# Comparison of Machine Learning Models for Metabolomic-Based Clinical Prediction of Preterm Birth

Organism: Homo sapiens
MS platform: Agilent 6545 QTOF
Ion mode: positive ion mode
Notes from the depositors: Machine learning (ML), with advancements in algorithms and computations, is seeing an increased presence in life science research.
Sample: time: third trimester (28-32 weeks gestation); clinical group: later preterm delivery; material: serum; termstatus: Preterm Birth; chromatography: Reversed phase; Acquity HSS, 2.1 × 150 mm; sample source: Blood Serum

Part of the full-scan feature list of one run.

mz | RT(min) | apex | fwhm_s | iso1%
247.105 | 2.91 | 4.9e2 | 6 | -
229.104 | 2.92 | 2.7e3 | 12 | 13
206.083 | 2.92 | 4.8e2 | 4 | -
302.147 | 2.92 | 1.9e3 | 4 | 19
78.997 | 2.92 | 1.7e3 | 90 | -
225.073 | 2.93 | 4.7e2 | 5 | -
102.091 | 2.95 | 2.3e3 | 4 | -
290.159 | 2.95 | 1.9e3 | 4 | -
194.078 | 2.95 | 7.5e2 | 5 | -
126.091 | 2.95 | 6.2e2 | 5 | -
164.068 | 2.95 | 1.8e3 | 4 | -
209.078 | 2.95 | 1.3e3 | 5 | -
279.074 | 2.95 | 1.2e3 | 4 | -
107.541 | 2.95 | 6.6e2 | 5 | -
333.201 | 2.96 | 7.9e2 | 4 | -
181.047 | 2.97 | 1.8e3 | 4 | -
219.054 | 2.97 | 1.5e3 | 3 | -
117.038 | 2.97 | 1.1e3 | 3 | -
180.063 | 2.97 | 8.5e2 | 13 | -
116.070 | 2.98 | 2.2e3 | 5 | -
273.094 | 2.98 | 1.4e3 | 5 | -
220.117 | 2.98 | 9.0e2 | 4 | -
259.115 | 2.98 | 4.6e2 | 5 | -
125.107 | 2.99 | 2.3e3 | 4 | -
155.068 | 2.99 | 7.8e2 | 9 | -
240.133 | 2.99 | 6.9e2 | 3 | -
228.120 | 3.00 | 1.7e3 | 4 | -
242.100 | 3.00 | 1.4e3 | 4 | -
108.080 | 3.00 | 6.3e2 | 5 | -
176.068 | 3.00 | 5.8e2 | 3 | -
395.177 | 3.00 | 9.2e2 | 5 | -
337.173 | 3.00 | 8.2e2 | 8 | -
231.084 | 3.01 | 2.0e3 | 4 | -
121.520 | 3.01 | 7.4e2 | 4 | -
437.311 | 3.01 | 1.5e3 | 4 | 25
245.099 | 3.02 | 2.9e3 | 4 | -
305.119 | 3.02 | 1.1e3 | 5 | -
207.024 | 3.02 | 6.7e2 | 4 | -
249.064 | 3.02 | 4.6e2 | 4 | -
102.970 | 3.03 | 2.7e3 | 120 | -
309.141 | 3.03 | 4.5e2 | 5 | -
289.125 | 3.04 | 7.0e2 | 5 | -
163.034 | 3.04 | 4.4e2 | 9 | -
232.154 | 3.05 | 2.8e3 | 4 | 12
226.105 | 3.05 | 1.7e3 | 5 | -
231.120 | 3.05 | 1.4e3 | 4 | -
249.159 | 3.05 | 1.4e3 | 6 | -
173.078 | 3.05 | 8.0e2 | 5 | -
240.141 | 3.05 | 7.1e2 | 5 | -
100.112 | 3.05 | 6.1e2 | 12 | -
572.340 | 3.05 | 6.0e2 | 4 | -
146.118 | 3.05 | 4.8e2 | 4 | -
238.106 | 3.05 | 1.1e3 | 4 | -
287.109 | 3.06 | 5.1e2 | 7 | -
257.149 | 3.06 | 6.6e2 | 4 | -
241.104 | 3.06 | 4.4e2 | 10 | -
254.099 | 3.07 | 5.0e2 | 4 | -
257.099 | 3.07 | 3.4e3 | 6 | 12
167.067 | 3.07 | 1.8e3 | 4 | -
293.147 | 3.07 | 6.2e2 | 3 | -
189.075 | 3.07 | 4.4e2 | 5 | -
171.099 | 3.08 | 3.2e3 | 3 | -
183.073 | 3.08 | 1.4e3 | 3 | -
465.246 | 3.08 | 4.8e2 | 5 | -
181.072 | 3.08 | 2.0e3 | 3 | -
239.088 | 3.08 | 7.7e2 | 4 | -
192.063 | 3.08 | 6.2e2 | 5 | -
190.047 | 3.08 | 5.0e2 | 3 | -
201.073 | 3.09 | 2.2e3 | 5 | -
185.078 | 3.09 | 2.2e3 | 4 | -
376.232 | 3.09 | 7.3e2 | 4 | -
279.131 | 3.10 | 7.6e2 | 13 | -
169.097 | 3.10 | 9.6e2 | 4 | -
144.102 | 3.11 | 7.8e2 | 4 | -
155.065 | 3.12 | 5.0e2 | 3 | -
244.190 | 3.12 | 4.8e2 | 3 | -
61.508 | 3.13 | 7.6e2 | 56 | -
259.115 | 3.13 | 6.3e2 | 17 | -
110.059 | 3.13 | 6.0e2 | 6 | -
109.041 | 3.13 | 4.9e2 | 4 | -
129.554 | 3.13 | 7.2e2 | 3 | -
263.080 | 3.14 | 1.1e3 | 3 | -
231.170 | 3.14 | 6.6e2 | 3 | -
124.076 | 3.15 | 5.0e2 | 4 | -
133.051 | 3.15 | 7.2e2 | 4 | -
224.128 | 3.15 | 5.4e2 | 5 | -
101.949 | 3.15 | 4.7e2 | 47 | -
183.063 | 3.16 | 2.0e3 | 7 | -
224.089 | 3.16 | 1.4e3 | 8 | -
277.123 | 3.16 | 5.7e2 | 8 | -
87.028 | 3.16 | 9.2e2 | 5 | -
225.122 | 3.16 | 4.5e2 | 4 | -
144.081 | 3.16 | 4.4e2 | 4 | -
107.541 | 3.17 | 1.6e3 | 5 | -
263.136 | 3.17 | 5.5e2 | 4 | -
332.205 | 3.17 | 7.6e2 | 4 | -
320.165 | 3.17 | 6.5e2 | 14 | -
227.139 | 3.18 | 2.4e3 | 4 | -
178.123 | 3.18 | 6.4e2 | 7 | -
195.110 | 3.18 | 1.4e3 | 4 | -
471.230 | 3.18 | 1.3e3 | 3 | -
137.060 | 3.18 | 1.1e3 | 3 | -
242.100 | 3.18 | 8.2e2 | 5 | -
109.064 | 3.18 | 6.5e2 | 3 | -
173.080 | 3.19 | 1.3e3 | 4 | -
152.041 | 3.19 | 6.4e2 | 4 | -
211.027 | 3.19 | 5.6e2 | 4 | -
513.303 | 3.19 | 5.0e2 | 6 | -
155.070 | 3.20 | 1.7e3 | 3 | -
235.055 | 3.20 | 1.4e3 | 3 | -
135.536 | 3.20 | 1.0e3 | 3 | -
287.109 | 3.20 | 9.2e2 | 4 | -
126.530 | 3.20 | 8.0e2 | 3 | -
191.091 | 3.20 | 7.9e2 | 3 | -
229.038 | 3.20 | 7.7e2 | 4 | -
193.084 | 3.20 | 7.1e2 | 4 | -
161.046 | 3.20 | 5.3e2 | 3 | -
176.128 | 3.20 | 5.1e2 | 6 | -
379.183 | 3.20 | 5.0e2 | 2 | -
168.101 | 3.20 | 4.9e2 | 13 | -
348.188 | 3.20 | 4.4e2 | 4 | -
185.128 | 3.21 | 2.9e3 | 3 | -
88.509 | 3.21 | 6.3e2 | 27 | -
146.118 | 3.21 | 6.1e2 | 4 | -
126.091 | 3.21 | 6.5e2 | 3 | -
380.253 | 3.22 | 8.6e2 | 4 | -
239.030 | 3.22 | 5.1e2 | 4 | -
334.173 | 3.23 | 5.8e2 | 4 | -
266.099 | 3.23 | 5.2e2 | 4 | -
247.114 | 3.23 | 4.4e2 | 8 | -
143.070 | 3.24 | 9.7e2 | 4 | -
208.094 | 3.25 | 3.0e3 | 9 | -
215.089 | 3.25 | 2.1e3 | 3 | -
214.143 | 3.25 | 4.8e2 | 2 | -
268.116 | 3.25 | 2.9e3 | 10 | -
306.150 | 3.25 | 2.9e3 | 11 | -
165.052 | 3.25 | 4.5e2 | 5 | -
283.165 | 3.26 | 1.4e3 | 11 | -
237.084 | 3.26 | 1.2e3 | 3 | -
276.143 | 3.26 | 1.1e3 | 4 | -
165.112 | 3.26 | 8.4e2 | 4 | -
323.157 | 3.27 | 3.4e3 | 12 | -
224.164 | 3.27 | 1.5e3 | 4 | -
335.156 | 3.27 | 9.8e2 | 5 | -
944.355 | 3.27 | 7.1e2 | 3 | -
175.034 | 3.27 | 4.4e2 | 4 | -
257.099 | 3.27 | 2.9e3 | 5 | 12
140.107 | 3.27 | 2.5e3 | 4 | -
303.140 | 3.27 | 1.6e3 | 7 | -
491.656 | 3.27 | 1.5e3 | 4 | 44
472.682 | 3.27 | 7.7e2 | 3 | -
966.337 | 3.27 | 7.5e2 | 3 | 49
211.094 | 3.28 | 2.0e3 | 14 | -
220.146 | 3.28 | 1.1e3 | 4 | -
164.068 | 3.28 | 6.6e2 | 7 | -
244.128 | 3.28 | 6.6e2 | 4 | -
183.100 | 3.28 | 4.5e2 | 8 | -
185.114 | 3.29 | 1.5e3 | 4 | -
189.075 | 3.29 | 1.0e3 | 4 | -
250.105 | 3.30 | 1.8e3 | 4 | 17
243.120 | 3.30 | 7.2e2 | 8 | -
194.079 | 3.31 | 6.7e2 | 5 | -
209.078 | 3.31 | 2.2e3 | 4 | -
222.112 | 3.31 | 4.8e2 | 13 | -
181.084 | 3.32 | 3.1e3 | 5 | -
191.092 | 3.32 | 8.0e2 | 4 | -
187.076 | 3.33 | 7.0e2 | 3 | -
197.128 | 3.33 | 4.7e2 | 3 | -
225.073 | 3.33 | 1.9e3 | 6 | -
199.058 | 3.33 | 1.5e3 | 6 | -
192.099 | 3.33 | 5.2e2 | 4 | -
213.109 | 3.33 | 4.5e2 | 17 | -
195.074 | 3.34 | 1.7e3 | 4 | -
388.183 | 3.34 | 4.3e2 | 3 | -
582.298 | 3.34 | 1.4e3 | 5 | 30
324.160 | 3.34 | 5.9e2 | 9 | -
182.079 | 3.35 | 1.8e3 | 4 | -
367.149 | 3.35 | 1.3e3 | 6 | -
169.047 | 3.35 | 9.7e2 | 3 | -
228.123 | 3.35 | 6.0e2 | 2 | -
201.043 | 3.35 | 5.5e2 | 3 | -
109.064 | 3.35 | 5.0e2 | 3 | -
89.530 | 3.35 | 4.9e2 | 4 | -
127.075 | 3.36 | 3.3e3 | 3 | -
191.029 | 3.36 | 1.8e3 | 3 | -
247.048 | 3.36 | 1.6e3 | 3 | -
121.539 | 3.36 | 6.3e2 | 3 | -
167.997 | 3.36 | 6.1e2 | 4 | -
124.042 | 3.36 | 5.7e2 | 4 | -
167.067 | 3.36 | 5.6e2 | 5 | -
245.099 | 3.36 | 5.1e2 | 6 | -
177.050 | 3.36 | 4.8e2 | 4 | -
180.102 | 3.36 | 4.6e2 | 5 | -
205.044 | 3.36 | 4.5e2 | 2 | -
324.141 | 3.36 | 4.4e2 | 3 | -
277.115 | 3.36 | 1.1e3 | 7 | -
113.523 | 3.36 | 1.0e3 | 3 | -
293.090 | 3.36 | 4.8e2 | 3 | -
351.151 | 3.37 | 9.4e2 | 5 | -
145.086 | 3.37 | 8.0e2 | 4 | -
289.125 | 3.37 | 5.7e2 | 5 | -
267.131 | 3.37 | 5.4e2 | 3 | -
101.060 | 3.37 | 4.7e2 | 3 | -
432.209 | 3.37 | 2.6e3 | 4 | 17
367.183 | 3.37 | 2.2e3 | 4 | 16
202.107 | 3.37 | 1.4e3 | 3 | -
171.099 | 3.37 | 1.3e3 | 3 | -
334.173 | 3.37 | 1.2e3 | 3 | -
170.082 | 3.37 | 9.2e2 | 3 | -
521.333 | 3.37 | 7.1e2 | 2 | -
196.094 | 3.37 | 7.0e2 | 20 | -
260.149 | 3.37 | 5.7e2 | 6 | -
203.026 | 3.37 | 5.6e2 | 6 | -
485.357 | 3.38 | 3.1e3 | 4 | 26
425.188 | 3.38 | 1.9e3 | 3 | 22
395.177 | 3.38 | 1.1e3 | 4 | -
215.089 | 3.38 | 1.0e3 | 4 | -
228.129 | 3.38 | 6.6e2 | 3 | -
241.068 | 3.38 | 5.9e2 | 5 | -
184.097 | 3.38 | 2.3e3 | 3 | -
163.034 | 3.38 | 1.1e3 | 3 | -
316.162 | 3.38 | 6.7e2 | 6 | -
194.118 | 3.39 | 1.0e3 | 3 | -
321.141 | 3.39 | 2.7e3 | 3 | -
437.311 | 3.39 | 5.7e2 | 3 | -
169.054 | 3.39 | 4.8e2 | 2 | -
178.084 | 3.40 | 3.4e3 | 6 | -
223.108 | 3.40 | 1.5e3 | 3 | -
299.159 | 3.40 | 1.2e3 | 3 | -
267.170 | 3.40 | 7.9e2 | 3 | -
120.081 | 3.40 | 6.5e2 | 4 | -
156.102 | 3.40 | 6.0e2 | 12 | -
187.088 | 3.41 | 2.3e3 | 3 | -
202.086 | 3.41 | 8.9e2 | 3 | -
323.101 | 3.41 | 5.5e2 | 3 | -
256.175 | 3.41 | 5.3e2 | 3 | -
239.148 | 3.41 | 1.7e3 | 3 | -
225.122 | 3.41 | 9.3e2 | 3 | -
139.051 | 3.41 | 7.5e2 | 3 | -
216.593 | 3.41 | 4.8e2 | 11 | -
253.154 | 3.41 | 4.8e2 | 6 | -
63.003 | 3.41 | 4.5e2 | 13 | -
358.182 | 3.42 | 4.9e2 | 3 | -
87.028 | 3.43 | 9.2e2 | 3 | -
73.065 | 3.43 | 8.8e2 | 3 | -
223.144 | 3.43 | 8.2e2 | 4 | -
89.060 | 3.43 | 6.7e2 | 3 | -
166.085 | 3.43 | 2.6e3 | 4 | -
219.054 | 3.43 | 1.6e3 | 3 | -
173.018 | 3.43 | 1.2e3 | 3 | -
144.102 | 3.43 | 9.3e2 | 4 | -
180.063 | 3.43 | 7.5e2 | 6 | -
133.051 | 3.43 | 5.2e2 | 3 | -
111.044 | 3.44 | 9.8e2 | 3 | -
107.541 | 3.44 | 8.6e2 | 3 | -
569.291 | 3.44 | 6.1e2 | 4 | -
167.001 | 3.44 | 5.5e2 | 3 | -
104.518 | 3.44 | 4.6e2 | 8 | -
117.102 | 3.44 | 1.2e3 | 4 | -
548.379 | 3.44 | 6.1e2 | 9 | -
346.173 | 3.45 | 7.8e2 | 5 | -
299.110 | 3.45 | 4.7e2 | 3 | -
241.154 | 3.45 | 7.9e2 | 4 | -
693.367 | 3.45 | 6.1e2 | 3 | -
542.293 | 3.46 | 3.4e3 | 3 | 30
441.331 | 3.46 | 2.0e3 | 3 | 24
200.128 | 3.46 | 1.2e3 | 3 | -
406.194 | 3.46 | 4.9e2 | 2 | -
275.109 | 3.47 | 1.8e3 | 4 | -
130.065 | 3.47 | 1.8e3 | 4 | -
379.183 | 3.47 | 1.2e3 | 3 | -
323.156 | 3.47 | 9.3e2 | 3 | -
160.076 | 3.47 | 8.9e2 | 4 | -
142.065 | 3.47 | 8.1e2 | 4 | -
335.090 | 3.47 | 6.1e2 | 4 | -
420.210 | 3.47 | 6.0e2 | 7 | -
394.233 | 3.47 | 3.4e3 | 10 | -
409.188 | 3.47 | 1.7e3 | 2 | 20
249.061 | 3.47 | 1.6e3 | 4 | -
302.147 | 3.47 | 1.3e3 | 3 | -
143.072 | 3.47 | 1.3e3 | 4 | -
270.094 | 3.47 | 1.1e3 | 3 | -
117.057 | 3.47 | 7.8e2 | 3 | -
289.049 | 3.47 | 7.3e2 | 4 | -
142.539 | 3.47 | 6.1e2 | 3 | -
635.324 | 3.47 | 6.1e2 | 3 | -
115.054 | 3.47 | 5.8e2 | 3 | -
91.054 | 3.47 | 5.1e2 | 4 | -
531.278 | 3.47 | 5.0e2 | 3 | -
447.133 | 3.47 | 4.7e2 | 2 | -
520.261 | 3.47 | 4.5e2 | 11 | -
250.105 | 3.47 | 4.4e2 | 4 | -
209.078 | 3.48 | 3.3e3 | 4 | 12
122.026 | 3.48 | 4.5e2 | 3 | -
229.104 | 3.48 | 3.3e3 | 3 | 11
431.225 | 3.48 | 1.9e3 | 2 | -
256.115 | 3.48 | 7.1e2 | 5 | -
301.125 | 3.49 | 2.4e3 | 4 | -
515.282 | 3.49 | 1.9e3 | 3 | 25
238.106 | 3.49 | 9.5e2 | 4 | -
237.109 | 3.49 | 4.6e2 | 5 | -
289.125 | 3.50 | 1.3e3 | 11 | -
464.235 | 3.50 | 1.1e3 | 5 | -
297.093 | 3.50 | 6.6e2 | 5 | -
395.236 | 3.50 | 6.2e2 | 11 | -
161.064 | 3.50 | 5.3e2 | 4 | -
200.090 | 3.50 | 7.6e2 | 5 | -
299.114 | 3.50 | 5.5e2 | 3 | -
114.091 | 3.51 | 1.3e3 | 4 | -
240.122 | 3.52 | 8.9e2 | 4 | -
269.099 | 3.52 | 8.3e2 | 4 | -
321.150 | 3.52 | 6.8e2 | 6 | -
185.114 | 3.52 | 1.6e3 | 3 | -
172.052 | 3.52 | 8.4e2 | 3 | -
236.128 | 3.53 | 2.4e3 | 3 | -
173.108 | 3.53 | 5.3e2 | 3 | -
237.160 | 3.53 | 2.7e3 | 3 | 11
193.084 | 3.53 | 1.8e3 | 5 | -
233.063 | 3.53 | 1.2e3 | 3 | -
397.305 | 3.53 | 7.4e2 | 3 | -
102.091 | 3.53 | 6.8e2 | 3 | -
177.050 | 3.54 | 6.4e2 | 4 | -
253.155 | 3.54 | 5.5e2 | 4 | -
69.515 | 3.54 | 4.9e2 | 18 | -
112.075 | 3.54 | 4.7e2 | 3 | -
241.104 | 3.54 | 3.3e3 | 6 | 11
189.123 | 3.54 | 7.5e2 | 3 | -
374.202 | 3.54 | 5.1e2 | 3 | -
177.091 | 3.54 | 4.5e2 | 5 | -
167.068 | 3.55 | 1.3e3 | 4 | -
115.075 | 3.55 | 6.7e2 | 5 | -
224.591 | 3.55 | 6.0e2 | 7 | -
286.125 | 3.55 | 5.1e2 | 3 | -
249.133 | 3.55 | 4.9e2 | 4 | -
410.228 | 3.55 | 2.0e3 | 6 | 23
388.183 | 3.55 | 6.7e2 | 3 | -
325.125 | 3.55 | 5.5e2 | 3 | -
337.172 | 3.56 | 1.5e3 | 4 | -
197.128 | 3.56 | 1.2e3 | 8 | -
127.039 | 3.56 | 4.6e2 | 7 | -
153.052 | 3.57 | 3.0e3 | 4 | -
189.013 | 3.57 | 7.7e2 | 4 | -
126.039 | 3.57 | 6.7e2 | 4 | -
187.028 | 3.57 | 2.3e3 | 3 | -
150.044 | 3.57 | 2.0e3 | 3 | -
299.079 | 3.57 | 1.1e3 | 3 | -
193.045 | 3.57 | 6.9e2 | 5 | -
449.243 | 3.57 | 4.4e2 | 4 | -
297.180 | 3.57 | 4.4e2 | 7 | -
113.060 | 3.58 | 3.2e3 | 4 | -
261.143 | 3.58 | 3.1e3 | 2 | 12
131.036 | 3.58 | 2.2e3 | 4 | -
226.015 | 3.58 | 9.9e2 | 3 | -
379.133 | 3.58 | 7.9e2 | 3 | -
291.133 | 3.58 | 7.7e2 | 5 | -
575.303 | 3.58 | 4.4e2 | 7 | -
195.149 | 3.58 | 4.4e2 | 3 | -
261.064 | 3.58 | 2.0e3 | 3 | -
187.096 | 3.58 | 1.7e3 | 4 | -
617.314 | 3.58 | 1.6e3 | 7 | -
582.297 | 3.58 | 9.9e2 | 3 | -
96.520 | 3.58 | 6.6e2 | 3 | -
106.027 | 3.58 | 5.4e2 | 4 | -
148.112 | 3.58 | 5.2e2 | 5 | -
273.157 | 3.58 | 5.1e2 | 3 | -
591.298 | 3.58 | 4.6e2 | 4 | -
209.078 | 3.59 | 3.0e3 | 4 | 10
209.128 | 3.59 | 2.6e3 | 3 | -
103.089 | 3.59 | 1.3e3 | 3 | -
121.089 | 3.59 | 8.5e2 | 3 | -
184.169 | 3.59 | 1.7e3 | 3 | -
168.100 | 3.59 | 1.1e3 | 5 | -
165.138 | 3.59 | 5.3e2 | 3 | -
245.099 | 3.60 | 1.4e3 | 7 | -
199.058 | 3.60 | 1.1e3 | 7 | -
128.107 | 3.60 | 6.1e2 | 4 | -
200.128 | 3.60 | 5.3e2 | 3 | -
543.283 | 3.60 | 1.9e3 | 6 | 27
211.058 | 3.60 | 4.8e2 | 4 | -
154.084 | 3.61 | 3.4e3 | 3 | -
132.102 | 3.61 | 2.3e3 | 4 | -
275.136 | 3.62 | 1.4e3 | 10 | -
259.151 | 3.62 | 8.0e2 | 4 | -
216.054 | 3.62 | 5.1e2 | 5 | -
263.080 | 3.62 | 4.5e2 | 9 | -
618.316 | 3.62 | 4.4e2 | 11 | -
221.078 | 3.62 | 1.9e3 | 8 | -
180.100 | 3.62 | 1.2e3 | 5 | -
158.118 | 3.62 | 1.1e3 | 3 | -
194.079 | 3.62 | 5.4e2 | 8 | -
182.081 | 3.63 | 1.1e3 | 5 | -
374.203 | 3.63 | 7.2e2 | 3 | -
393.198 | 3.63 | 4.8e2 | 3 | -
515.283 | 3.63 | 8.8e2 | 3 | -
175.084 | 3.64 | 5.2e2 | 3 | -
189.123 | 3.64 | 1.3e3 | 3 | -
215.089 | 3.65 | 1.7e3 | 4 | -
437.225 | 3.65 | 1.0e3 | 3 | -
198.083 | 3.66 | 9.9e2 | 3 | -
190.084 | 3.66 | 6.0e2 | 2 | -
